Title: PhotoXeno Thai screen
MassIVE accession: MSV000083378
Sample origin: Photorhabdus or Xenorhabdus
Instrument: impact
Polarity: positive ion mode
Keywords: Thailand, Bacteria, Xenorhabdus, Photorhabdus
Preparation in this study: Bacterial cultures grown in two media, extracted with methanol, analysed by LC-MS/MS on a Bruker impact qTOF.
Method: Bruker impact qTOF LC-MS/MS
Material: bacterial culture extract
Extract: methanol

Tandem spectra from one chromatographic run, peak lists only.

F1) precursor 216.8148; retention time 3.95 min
**vs (>50%)** 110.0702, 126.1017
**s (20-50%)** 129.1014
**m (5-20%)** 111.0726, 123.0544, 124.0861, 125.0702, 155.0928, 166.0614, 169.1089, 169.7889, 176.1182, 183.1183, 196.1320, 197.1396, 199.1193, 210.1293, 216.8150

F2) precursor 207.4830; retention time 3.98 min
**vs (>50%)** 120.0798
**m (5-20%)** 103.0538, 105.0688, 110.0703, 114.0892, 121.0828, 126.0996, 138.1272, 149.0589, 166.0852
**w (<5%)** 95.0580, 97.0757, 98.0586, 107.0477, 146.0592, 183.1493, 188.0706, 205.1016

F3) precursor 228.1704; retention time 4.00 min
**vs (>50%)** 181.0760
**s (20-50%)** 154.0638, 199.0861
**m (5-20%)** 110.0702, 117.0562, 125.0706, 129.1013, 130.0647, 155.0638, 180.0678, 182.0797, 209.0717
**w (<5%)** 95.0581, 108.0441, 116.0691, 120.0797, 183.0910, 188.1241

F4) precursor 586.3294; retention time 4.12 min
**vs (>50%)** 555.8224, 577.8174, 578.3191
**s (20-50%)** 556.3240, 586.3299
**m (5-20%)** 556.8254, 578.8203, 579.3218
**w (<5%)** 101.0696, 226.1190, 242.1497, 270.1450, 486.2551, 541.8255, 542.3262, 546.8170, 547.3145, 557.3256

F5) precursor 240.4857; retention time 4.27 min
**vs (>50%)** 105.0685, 110.0701, 126.1020, 226.1507
**s (20-50%)** 122.0956, 152.0705, 194.1172, 216.8200, 222.0322, 234.8097
**m (5-20%)** 106.0717, 112.0852, 120.0799, 130.0495, 176.1064, 179.1245, 180.0205, 197.1349

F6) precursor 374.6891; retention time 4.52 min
**vs (>50%)** 167.0815, 244.1656
**s (20-50%)** 147.1120, 185.0918, 217.1338, 233.0952
**m (5-20%)** 102.0535, 104.0518, 120.0800, 129.1013, 130.0853, 168.0849, 215.0849, 226.1552, 245.1287, 245.1492, 245.1678
**w (<5%)** 116.0694

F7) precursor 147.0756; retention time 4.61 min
**vs (>50%)** 103.0537
**s (20-50%)** 115.0533, 116.0602, 128.0484, 129.0451, 131.0478
**m (5-20%)** 102.0332, 104.0231, 116.0487, 117.0586, 118.0640, 127.0350, 127.0553, 130.0427, 132.0669, 133.0137, 135.1030, 144.0795

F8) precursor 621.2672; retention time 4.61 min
**vs (>50%)** 413.2393
**s (20-50%)** 229.0975, 230.1132
**m (5-20%)** 183.1479, 184.0761, 211.1449, 213.0865, 229.1545, 231.0993, 231.1154, 244.1281, 244.1653, 245.1289, 314.1716, 316.1859, 341.1796, 414.2415, 515.1772

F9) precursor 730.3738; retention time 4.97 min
**vs (>50%)** 245.1139, 284.1239, 316.1503, 514.2860
**s (20-50%)** 212.1022, 217.1323, 227.1037, 229.1544, 244.1295, 341.1815, 397.2079, 440.2510, 489.2352, 560.2699, 730.3773
**m (5-20%)** 317.1530, 326.2070, 439.2918

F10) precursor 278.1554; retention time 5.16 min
**vs (>50%)** 149.0989, 200.1392, 220.0878
**s (20-50%)** 141.1017, 155.1167, 166.0860, 192.0935, 194.1171, 228.1344, 229.1539, 233.0379, 263.1391
**m (5-20%)** 132.0732, 132.1010, 203.0857, 205.1001, 221.0916, 235.1118

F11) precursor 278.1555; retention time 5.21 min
**vs (>50%)** 200.1396, 220.0885
**s (20-50%)** 149.0992, 192.0935, 228.1339, 235.1111
**m (5-20%)** 120.0789, 132.0114, 132.0733, 132.1007, 141.1022, 155.1181, 166.0866, 203.0853, 205.1006, 221.0930, 229.1553, 263.1391

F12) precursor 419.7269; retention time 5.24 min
**vs (>50%)** 147.1122, 230.1134
**s (20-50%)** 130.0853, 213.0870, 217.1348, 229.0857, 271.1321, 337.2230, 365.2187
**m (5-20%)** 129.1013, 155.0809, 156.0763, 157.1337, 183.1500, 245.1295, 253.1295, 399.2032, 417.2363
